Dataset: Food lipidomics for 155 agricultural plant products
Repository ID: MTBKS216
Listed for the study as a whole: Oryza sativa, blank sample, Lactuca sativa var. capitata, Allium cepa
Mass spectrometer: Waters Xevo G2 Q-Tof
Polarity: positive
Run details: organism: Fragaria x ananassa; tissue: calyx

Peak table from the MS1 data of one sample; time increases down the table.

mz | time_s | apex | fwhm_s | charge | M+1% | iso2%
795.775 | 618 | 5.5e2 | 7 | - | - | -
151.126 | 618 | 4.6e2 | 1 | - | - | -
1576.397 | 618 | 4.0e2 | 3 | - | - | -
1574.469 | 618 | 3.8e2 | 4 | - | - | -
973.904 | 618 | 3.8e2 | 3 | - | - | -
147.932 | 618 | 8.5e2 | 3 | - | - | -
835.819 | 618 | 5.9e2 | 1 | - | - | -
301.220 | 618 | 3.3e2 | 3 | - | - | -
934.880 | 618 | 9.3e2 | 2 | 1 | 81 | -
171.149 | 618 | 5.3e2 | 3 | - | - | -
836.783 | 618 | 3.9e2 | 2 | - | - | -
392.293 | 618 | 3.5e2 | 4 | - | - | -
188.955 | 619 | 4.5e2 | 2 | - | - | -
151.121 | 619 | 4.5e2 | 5 | - | - | -
114.092 | 619 | 3.9e2 | 2 | - | - | -
183.150 | 619 | 3.8e2 | 3 | - | - | -
338.347 | 619 | 6.9e2 | 2 | - | - | -
129.103 | 619 | 6.0e2 | 4 | - | - | -
1209.828 | 619 | 4.6e2 | 2 | - | - | -
199.169 | 619 | 3.9e2 | 4 | - | - | -
1121.969 | 619 | 7.2e2 | 4 | 1 | 51 | -
188.965 | 619 | 4.1e2 | 2 | - | - | -
409.378 | 620 | 1.0e3 | 2 | - | - | -
766.743 | 620 | 5.2e2 | 6 | - | - | -
279.161 | 620 | 3.9e2 | 4 | - | - | -
125.107 | 620 | 5.4e2 | 2 | - | - | -
862.870 | 620 | 4.7e2 | 2 | - | - | -
1121.989 | 620 | 3.5e2 | 2 | - | - | -
738.712 | 620 | 4.4e2 | 3 | - | - | -
155.117 | 620 | 3.9e2 | 2 | - | - | -
887.849 | 620 | 3.9e2 | 3 | - | - | -
666.706 | 621 | 1.6e3 | 2 | - | - | -
409.383 | 621 | 1.2e3 | 3 | 1 | 28 | -
1120.976 | 621 | 6.7e2 | 2 | - | - | -
125.110 | 621 | 4.9e2 | 2 | - | - | -
688.490 | 621 | 3.5e2 | 6 | - | - | -
863.855 | 621 | 4.1e2 | 2 | - | - | -
139.127 | 621 | 3.5e2 | 1 | - | - | -
207.156 | 621 | 3.4e2 | 2 | - | - | -
797.802 | 621 | 4.8e2 | 2 | - | - | -
876.872 | 621 | 4.2e2 | 3 | - | - | -
935.897 | 621 | 3.9e2 | 3 | - | - | -
900.881 | 622 | 4.2e2 | 1 | - | - | -
923.890 | 622 | 3.2e2 | 2 | - | - | -
837.808 | 622 | 5.2e2 | 2 | - | - | -
796.771 | 622 | 1.7e3 | 7 | - | - | -
149.025 | 622 | 9.4e2 | 4 | - | - | -
836.838 | 622 | 5.3e2 | 5 | - | - | -
934.897 | 622 | 3.8e2 | 3 | - | - | -
301.218 | 623 | 5.9e2 | 7 | - | - | -
111.095 | 623 | 4.1e2 | 2 | - | - | -
649.684 | 623 | 9.1e2 | 4 | 1 | 43 | -
961.908 | 623 | 3.8e2 | 1 | - | - | -
835.829 | 623 | 1.4e3 | 2 | - | - | -
1206.028 | 623 | 5.8e2 | 1 | - | - | -
1207.061 | 623 | 5.1e2 | 1 | 1 | 45 | -
939.881 | 623 | 4.8e2 | 2 | - | - | -
862.869 | 623 | 3.7e2 | 3 | - | - | -
692.736 | 624 | 4.6e2 | 3 | - | - | -
860.842 | 624 | 4.6e2 | 2 | - | - | -
934.860 | 624 | 3.7e2 | 3 | - | - | -
872.550 | 624 | 4.2e2 | 3 | - | - | -
941.926 | 624 | 3.5e2 | 6 | - | - | -
693.740 | 624 | 3.3e2 | 2 | - | - | -
1205.062 | 624 | 9.2e2 | 3 | - | - | -
128.107 | 624 | 6.4e2 | 2 | - | - | -
926.909 | 624 | 3.8e2 | 3 | - | - | -
903.824 | 624 | 3.6e2 | 2 | - | - | -
129.106 | 624 | 5.9e2 | 1 | - | - | -
114.090 | 624 | 4.0e2 | 4 | - | - | -
207.148 | 624 | 3.8e2 | 2 | - | - | -
155.119 | 624 | 3.3e2 | 5 | - | - | -
1205.043 | 625 | 1.1e3 | 2 | - | - | -
838.795 | 625 | 4.5e2 | 1 | - | - | -
876.860 | 625 | 4.1e2 | 2 | - | - | -
962.899 | 625 | 3.7e2 | 3 | - | - | -
960.885 | 625 | 9.9e2 | 4 | - | - | -
692.724 | 625 | 8.2e2 | 3 | - | - | -
427.363 | 625 | 5.2e2 | 4 | - | - | -
798.763 | 625 | 3.8e2 | 1 | - | - | -
796.782 | 625 | 1.4e3 | 6 | - | - | -
391.288 | 625 | 1.2e3 | 4 | - | - | -
960.898 | 625 | 5.9e2 | 6 | - | - | -
536.449 | 625 | 5.2e2 | 3 | - | - | -
183.151 | 626 | 4.5e2 | 3 | - | - | -
941.906 | 626 | 9.3e2 | 2 | - | - | -
834.819 | 626 | 8.3e2 | 2 | - | - | -
901.865 | 626 | 5.1e2 | 7 | - | - | -
926.899 | 626 | 3.5e2 | 2 | - | - | -
887.841 | 626 | 6.4e2 | 2 | - | - | -
922.881 | 626 | 6.7e2 | 3 | - | - | -
429.372 | 626 | 3.4e2 | 3 | - | - | -
872.571 | 627 | 8.0e2 | 2 | - | - | -
927.857 | 627 | 4.1e2 | 4 | - | - | -
129.105 | 627 | 4.1e2 | 2 | - | - | -
169.132 | 627 | 9.2e2 | 2 | - | - | -
171.147 | 627 | 7.1e2 | 2 | - | - | -
792.799 | 627 | 7.0e2 | 1 | - | - | -
128.106 | 627 | 3.6e2 | 1 | - | - | -
833.841 | 627 | 3.5e2 | 2 | - | - | -
860.845 | 627 | 3.3e2 | 2 | - | - | -
954.910 | 627 | 3.8e2 | 2 | - | - | -
338.341 | 627 | 3.5e2 | 3 | - | - | -
170.128 | 627 | 8.5e2 | 3 | - | - | -
427.380 | 627 | 5.1e2 | 6 | - | - | -
1220.026 | 627 | 5.0e2 | 1 | - | - | -
190.953 | 627 | 4.7e2 | 2 | - | - | -
167.036 | 627 | 3.6e2 | 8 | - | - | -
392.291 | 627 | 3.4e2 | 4 | - | - | -
926.869 | 628 | 5.8e2 | 2 | - | - | -
939.911 | 628 | 4.2e2 | 1 | - | - | -
914.869 | 628 | 6.2e2 | 2 | - | - | -
928.853 | 628 | 4.8e2 | 1 | - | - | -
183.153 | 628 | 3.9e2 | 2 | - | - | -
169.134 | 628 | 9.6e2 | 18 | - | - | -
156.136 | 628 | 6.4e2 | 1 | - | - | -
1207.070 | 628 | 4.2e2 | 2 | - | - | -
409.375 | 629 | 5.3e2 | 3 | - | - | -
886.845 | 629 | 1.4e3 | 4 | 1 | 48 | 53
188.955 | 629 | 1.3e3 | 1 | - | - | -
792.808 | 629 | 7.0e2 | 3 | - | - | -
149.025 | 629 | 7.9e2 | 5 | - | - | -
190.959 | 629 | 7.6e2 | 3 | - | - | -
913.847 | 630 | 9.3e2 | 3 | - | - | -
149.933 | 630 | 8.8e2 | 16 | - | - | -
693.740 | 630 | 3.4e2 | 3 | - | - | -
886.854 | 630 | 1.8e3 | 3 | - | - | -
170.131 | 630 | 9.6e2 | 10 | - | - | -
397.380 | 630 | 7.5e2 | 3 | - | - | -
167.030 | 630 | 3.8e2 | 3 | - | - | -
939.890 | 630 | 3.7e2 | 2 | - | - | -
887.844 | 630 | 8.7e2 | 3 | - | - | -
793.816 | 630 | 4.8e2 | 3 | - | - | -
279.157 | 630 | 4.1e2 | 3 | - | - | -
872.560 | 630 | 6.8e2 | 3 | - | - | -
188.962 | 630 | 5.2e2 | 3 | - | - | -
129.101 | 630 | 4.1e2 | 3 | - | - | -
949.887 | 631 | 6.2e2 | 2 | - | - | -
128.107 | 631 | 6.0e2 | 3 | - | - | -
1221.061 | 631 | 5.3e2 | 1 | - | - | -
888.864 | 631 | 4.4e2 | 4 | - | - | -
977.882 | 631 | 4.1e2 | 3 | - | - | -
792.795 | 631 | 5.5e2 | 2 | - | - | -
986.895 | 631 | 4.2e2 | 3 | - | - | -
901.835 | 631 | 3.3e2 | 3 | - | - | -
155.118 | 631 | 3.3e2 | 5 | - | - | -
927.893 | 631 | 3.2e2 | 4 | - | - | -
128.109 | 631 | 6.1e2 | 5 | - | - | -
892.868 | 632 | 1.3e3 | 6 | 1 | 68 | -
1261.067 | 632 | 5.3e2 | 2 | - | - | -
149.934 | 632 | 7.4e2 | 3 | - | - | -
170.127 | 632 | 7.1e2 | 2 | - | - | -
1222.035 | 632 | 3.8e2 | 2 | - | - | -
959.912 | 632 | 9.5e2 | 2 | - | - | -
893.886 | 632 | 8.4e2 | 4 | - | - | -
948.899 | 632 | 6.5e2 | 6 | 1 | 51 | -
1221.049 | 633 | 8.2e2 | 2 | - | - | -
921.894 | 633 | 5.6e2 | 1 | - | - | -
409.383 | 633 | 4.4e2 | 4 | - | - | -
933.884 | 633 | 3.5e2 | 2 | - | - | -
1035.976 | 633 | 5.1e2 | 2 | - | - | -
936.885 | 633 | 4.4e2 | 3 | - | - | -
947.894 | 633 | 4.4e2 | 1 | - | - | -
934.903 | 633 | 4.0e2 | 6 | - | - | -
902.879 | 633 | 4.0e2 | 4 | - | - | -
932.903 | 633 | 3.2e2 | 5 | - | - | -
959.907 | 633 | 1.9e3 | 5 | - | - | -
948.921 | 633 | 5.6e2 | 3 | - | - | -
862.864 | 633 | 4.2e2 | 1 | - | - | -
427.371 | 633 | 4.1e2 | 5 | - | - | -
114.091 | 633 | 4.0e2 | 3 | - | - | -
188.963 | 634 | 5.7e2 | 3 | - | - | -
619.603 | 634 | 5.6e2 | 4 | 1 | 55 | -
147.928 | 634 | 5.4e2 | 3 | - | - | -
914.861 | 634 | 5.0e2 | 2 | - | - | -
961.950 | 634 | 7.7e2 | 4 | - | - | -
988.921 | 635 | 5.2e2 | 4 | 1 | 74 | -
947.923 | 635 | 4.4e2 | 3 | - | - | -
151.125 | 635 | 3.8e2 | 5 | - | - | -
933.900 | 635 | 3.6e2 | 4 | - | - | -
301.217 | 635 | 3.4e2 | 2 | 1 | 34 | -
158.155 | 635 | 3.3e2 | 2 | - | - | -
1220.044 | 636 | 1.6e3 | 7 | - | - | -
961.921 | 636 | 1.2e3 | 4 | 1 | 33 | -
1221.032 | 636 | 9.9e2 | 6 | - | - | -
129.101 | 636 | 4.5e2 | 4 | - | - | -
813.802 | 636 | 3.2e2 | 9 | - | - | -
871.567 | 636 | 9.9e2 | 6 | - | - | -
409.385 | 636 | 5.3e2 | 3 | - | - | -
901.840 | 636 | 3.3e2 | 4 | - | - | -
190.959 | 636 | 5.9e2 | 11 | - | - | -
902.854 | 636 | 4.0e2 | 2 | - | - | -
903.861 | 636 | 3.9e2 | 2 | - | - | -
170.133 | 637 | 1.2e3 | 5 | - | - | -
1219.038 | 637 | 1.5e3 | 8 | - | - | -
780.741 | 637 | 3.8e2 | 4 | - | - | -
848.843 | 637 | 3.7e2 | 3 | - | - | -
427.378 | 637 | 6.2e2 | 3 | - | - | -
814.801 | 637 | 3.6e2 | 4 | - | - | -
1233.103 | 638 | 4.6e2 | 3 | - | - | -
128.110 | 638 | 6.0e2 | 2 | - | - | -
111.094 | 639 | 3.4e2 | 5 | - | - | -
953.900 | 639 | 1.9e3 | 5 | - | - | -
955.938 | 639 | 9.1e2 | 3 | - | - | -
147.932 | 639 | 8.5e2 | 23 | - | - | -
937.893 | 640 | 8.5e2 | 3 | - | - | -
1245.036 | 640 | 4.6e2 | 6 | - | - | -
151.123 | 640 | 3.4e2 | 5 | - | - | -
941.911 | 640 | 5.2e2 | 5 | - | - | -
301.211 | 640 | 4.6e2 | 3 | - | - | -
926.884 | 640 | 3.3e2 | 5 | - | - | -
917.823 | 641 | 7.5e2 | 3 | - | - | -
149.926 | 641 | 4.3e2 | 2 | - | - | -
1028.992 | 641 | 3.2e2 | 5 | - | - | -
936.896 | 642 | 1.2e3 | 7 | - | - | -
170.129 | 642 | 1.3e3 | 5 | - | - | -
940.899 | 642 | 8.0e2 | 6 | - | - | -
183.150 | 642 | 4.1e2 | 4 | - | - | -
871.572 | 643 | 1.2e3 | 4 | - | - | -
1128.054 | 643 | 1.0e3 | 2 | - | - | -
915.863 | 643 | 5.8e2 | 3 | - | - | -
279.157 | 643 | 3.5e2 | 7 | - | - | -
936.875 | 643 | 1.2e3 | 2 | - | - | -
392.289 | 643 | 3.4e2 | 3 | - | - | -
1046.995 | 643 | 3.4e2 | 2 | - | - | -
409.368 | 644 | 3.3e2 | 2 | - | - | -
111.091 | 644 | 5.5e2 | 2 | - | - | -
1127.023 | 644 | 4.5e2 | 3 | - | - | -
926.897 | 644 | 5.6e2 | 2 | - | - | -
1129.091 | 644 | 3.9e2 | 3 | - | - | -
1217.938 | 644 | 3.6e2 | 3 | - | - | -
896.847 | 644 | 3.3e2 | 3 | - | - | -
1129.056 | 644 | 6.4e2 | 2 | - | - | -
536.432 | 644 | 4.0e2 | 2 | - | - | -
1128.069 | 645 | 1.4e3 | 5 | - | - | -
188.960 | 645 | 7.8e2 | 4 | - | - | -
171.149 | 645 | 7.5e2 | 2 | - | - | -
926.885 | 645 | 4.7e2 | 2 | 1 | 72 | -
125.107 | 645 | 4.5e2 | 4 | - | - | -
978.874 | 645 | 3.8e2 | 3 | - | - | -
914.886 | 645 | 1.0e3 | 2 | - | - | -
170.131 | 645 | 8.3e2 | 4 | - | - | -
156.139 | 645 | 3.3e2 | 4 | - | - | -
962.915 | 645 | 7.8e2 | 3 | 1 | 62 | -
1016.966 | 645 | 7.6e2 | 1 | - | - | -
937.918 | 645 | 5.5e2 | 2 | - | - | -
114.091 | 645 | 4.8e2 | 3 | - | - | -
1127.070 | 646 | 1.2e3 | 3 | - | - | -
953.898 | 646 | 4.1e2 | 2 | - | - | -
816.670 | 646 | 3.8e2 | 2 | - | - | -
391.291 | 646 | 1.8e3 | 2 | - | - | -
279.155 | 646 | 4.3e2 | 3 | - | - | -
409.389 | 646 | 5.6e2 | 2 | - | - | -
745.760 | 646 | 3.2e2 | 2 | - | - | -
167.038 | 646 | 4.7e2 | 3 | - | - | -
1217.957 | 647 | 5.2e2 | 3 | - | - | -
139.124 | 647 | 5.1e2 | 4 | - | - | -
1127.051 | 647 | 8.0e2 | 2 | - | - | -
338.336 | 647 | 4.0e2 | 2 | - | - | -
850.811 | 647 | 3.8e2 | 2 | - | - | -
871.564 | 648 | 1.2e3 | 4 | 1 | 62 | 15
937.883 | 648 | 5.1e2 | 2 | - | - | -
914.863 | 648 | 3.6e2 | 2 | - | - | -
391.284 | 648 | 1.3e3 | 24 | - | - | -
155.120 | 648 | 3.8e2 | 3 | - | - | -
919.899 | 648 | 3.7e2 | 1 | - | - | -
149.027 | 649 | 6.2e2 | 3 | - | - | -
954.909 | 649 | 5.2e2 | 3 | - | - | -
111.095 | 649 | 3.5e2 | 3 | - | - | -
171.149 | 649 | 5.4e2 | 2 | - | - | -
183.147 | 650 | 8.8e2 | 2 | - | - | -
427.380 | 650 | 8.6e2 | 2 | - | - | -
962.936 | 650 | 3.8e2 | 2 | - | - | -
301.207 | 650 | 6.4e2 | 2 | - | - | -
125.106 | 651 | 6.3e2 | 5 | - | - | -
1234.103 | 651 | 4.0e2 | 4 | - | - | -
824.803 | 651 | 3.2e2 | 3 | - | - | -
872.595 | 651 | 4.5e2 | 1 | - | - | -
867.796 | 651 | 3.9e2 | 3 | - | - | -
955.905 | 651 | 3.3e2 | 3 | - | - | -
170.130 | 652 | 9.9e2 | 9 | - | - | -
988.946 | 652 | 3.2e2 | 2 | - | - | -
903.876 | 652 | 9.0e2 | 2 | - | - | -
950.896 | 652 | 3.8e2 | 3 | - | - | -
962.913 | 652 | 3.5e2 | 2 | - | - | -
954.900 | 652 | 5.9e2 | 2 | - | - | -
888.879 | 652 | 3.5e2 | 4 | - | - | -
904.900 | 653 | 1.3e3 | 1 | 1 | 60 | -
871.580 | 653 | 1.2e3 | 3 | - | - | -
149.932 | 653 | 7.4e2 | 9 | - | - | -
794.767 | 653 | 7.1e2 | 1 | - | - | -
392.281 | 653 | 4.4e2 | 2 | - | - | -
868.812 | 653 | 3.8e2 | 4 | - | - | -
903.892 | 653 | 6.7e2 | 2 | - | - | -
955.926 | 653 | 3.6e2 | 1 | - | - | -
989.922 | 653 | 3.3e2 | 2 | - | - | -
171.150 | 653 | 4.8e2 | 2 | - | - | -
427.381 | 654 | 6.3e2 | 2 | - | - | -
151.121 | 654 | 4.2e2 | 2 | - | - | -
409.393 | 654 | 4.1e2 | 3 | - | - | -
878.881 | 654 | 3.7e2 | 1 | - | - | -
391.285 | 654 | 1.1e3 | 4 | - | - | -
872.578 | 654 | 8.1e2 | 2 | - | - | -
978.912 | 654 | 4.7e2 | 1 | - | - | -
890.902 | 654 | 4.0e2 | 2 | - | - | -
871.563 | 655 | 1.7e3 | 4 | - | - | -
903.873 | 655 | 4.7e2 | 2 | - | - | -
409.382 | 655 | 9.1e2 | 3 | 1 | 27 | -
129.101 | 655 | 5.0e2 | 4 | - | - | -
932.890 | 655 | 4.2e2 | 2 | - | - | -
190.961 | 655 | 7.7e2 | 2 | - | - | -
167.031 | 655 | 3.4e2 | 3 | - | - | -
1247.063 | 656 | 6.0e2 | 2 | - | - | -
694.743 | 656 | 5.7e2 | 4 | 1 | 67 | -
872.600 | 656 | 4.8e2 | 3 | - | - | -
955.941 | 656 | 4.8e2 | 3 | - | - | -
824.794 | 656 | 4.0e2 | 3 | - | - | -
155.118 | 656 | 3.9e2 | 3 | - | - | -
932.832 | 656 | 3.6e2 | 5 | - | - | -
967.906 | 656 | 1.5e3 | 4 | 1 | 83 | -
279.155 | 656 | 3.3e2 | 2 | - | - | -
967.920 | 657 | 1.5e3 | 5 | 1 | 94 | -
125.107 | 657 | 3.7e2 | 3 | - | - | -
170.129 | 657 | 1.1e3 | 4 | - | - | -
932.850 | 657 | 5.0e2 | 2 | - | - | -
167.035 | 657 | 4.6e2 | 7 | - | - | -
183.147 | 657 | 4.8e2 | 4 | - | - | -
169.128 | 658 | 4.7e2 | 3 | - | - | -
128.107 | 658 | 4.2e2 | 4 | - | - | -
149.024 | 658 | 8.0e2 | 14 | - | - | -
967.935 | 658 | 5.0e2 | 2 | - | - | -
951.923 | 658 | 4.4e2 | 3 | - | - | -
427.374 | 658 | 4.0e2 | 2 | - | - | -
170.124 | 659 | 6.0e2 | 3 | - | - | -
1180.072 | 659 | 5.1e2 | 2 | - | - | -
1179.028 | 659 | 4.9e2 | 4 | - | - | -
871.574 | 659 | 1.2e3 | 5 | 1 | 48 | -
914.884 | 659 | 6.4e2 | 3 | - | - | -
142.122 | 660 | 3.4e2 | 3 | - | - | -
391.282 | 660 | 1.0e3 | 3 | - | - | -
170.137 | 660 | 8.8e2 | 2 | - | - | -
190.955 | 660 | 5.9e2 | 2 | - | - | -
1248.081 | 661 | 7.6e2 | 4 | - | - | -
720.751 | 661 | 5.1e2 | 4 | 1 | 57 | -
872.564 | 661 | 4.6e2 | 3 | - | - | -
690.494 | 661 | 4.0e2 | 2 | - | - | -
149.020 | 661 | 5.8e2 | 2 | - | - | -
1247.055 | 662 | 9.5e2 | 3 | - | - | -
852.820 | 662 | 7.4e2 | 2 | - | - | -
392.289 | 662 | 4.9e2 | 7 | - | - | -
183.147 | 662 | 5.1e2 | 2 | - | - | -
114.091 | 662 | 4.7e2 | 3 | - | - | -
1180.027 | 662 | 3.4e2 | 3 | - | - | -
1249.048 | 663 | 4.7e2 | 2 | - | - | -
914.899 | 663 | 4.4e2 | 5 | - | - | -
955.925 | 663 | 3.6e2 | 1 | - | - | -
139.122 | 663 | 5.9e2 | 2 | - | - | -
149.931 | 663 | 6.7e2 | 3 | - | - | -
893.534 | 663 | 4.7e2 | 1 | - | - | -
871.585 | 664 | 7.7e2 | 1 | - | - | -
183.146 | 664 | 5.6e2 | 2 | - | - | -
151.124 | 664 | 4.2e2 | 3 | - | - | -
1248.073 | 664 | 7.7e2 | 3 | 1 | 61 | -
183.150 | 664 | 6.2e2 | 3 | - | - | -
427.375 | 664 | 4.9e2 | 3 | - | - | -
111.095 | 664 | 4.4e2 | 2 | - | - | -
188.959 | 665 | 6.6e2 | 6 | - | - | -
147.936 | 665 | 5.6e2 | 7 | - | - | -
188.956 | 665 | 9.7e2 | 7 | - | - | -
125.108 | 665 | 4.5e2 | 3 | - | - | -
149.026 | 665 | 5.5e2 | 2 | - | - | -
914.892 | 665 | 3.5e2 | 1 | - | - | -
890.891 | 666 | 3.2e2 | 4 | - | - | -
920.899 | 666 | 5.4e2 | 3 | - | - | -
536.444 | 666 | 4.4e2 | 3 | - | - | -
301.218 | 666 | 3.2e2 | 3 | - | - | -
409.377 | 666 | 3.7e2 | 4 | - | - | -
391.282 | 666 | 1.3e3 | 3 | - | - | -
149.023 | 666 | 8.2e2 | 3 | - | - | -
114.093 | 666 | 4.6e2 | 4 | - | - | -
129.107 | 667 | 4.6e2 | 2 | - | - | -
170.133 | 667 | 6.5e2 | 2 | - | - | -
169.134 | 668 | 1.1e3 | 4 | - | - | -
129.102 | 668 | 4.1e2 | 7 | - | - | -
871.564 | 668 | 8.5e2 | 7 | - | - | -
877.852 | 668 | 3.9e2 | 5 | - | - | -
876.861 | 668 | 7.7e2 | 3 | - | - | -
815.676 | 668 | 3.8e2 | 1 | - | - | -
171.149 | 668 | 3.6e2 | 5 | - | - | -
747.784 | 669 | 3.6e2 | 3 | - | - | -
982.942 | 669 | 3.3e2 | 2 | - | - | -
876.873 | 670 | 8.8e2 | 3 | - | - | -
877.898 | 670 | 4.4e2 | 2 | - | - | -
391.284 | 670 | 1.5e3 | 4 | - | - | -
190.958 | 670 | 8.2e2 | 11 | - | - | -
942.898 | 670 | 4.3e2 | 2 | - | - | -
167.037 | 670 | 3.6e2 | 2 | - | - | -
139.119 | 670 | 3.5e2 | 2 | - | - | -
111.092 | 671 | 7.3e2 | 3 | - | - | -
188.958 | 671 | 7.3e2 | 8 | - | - | -
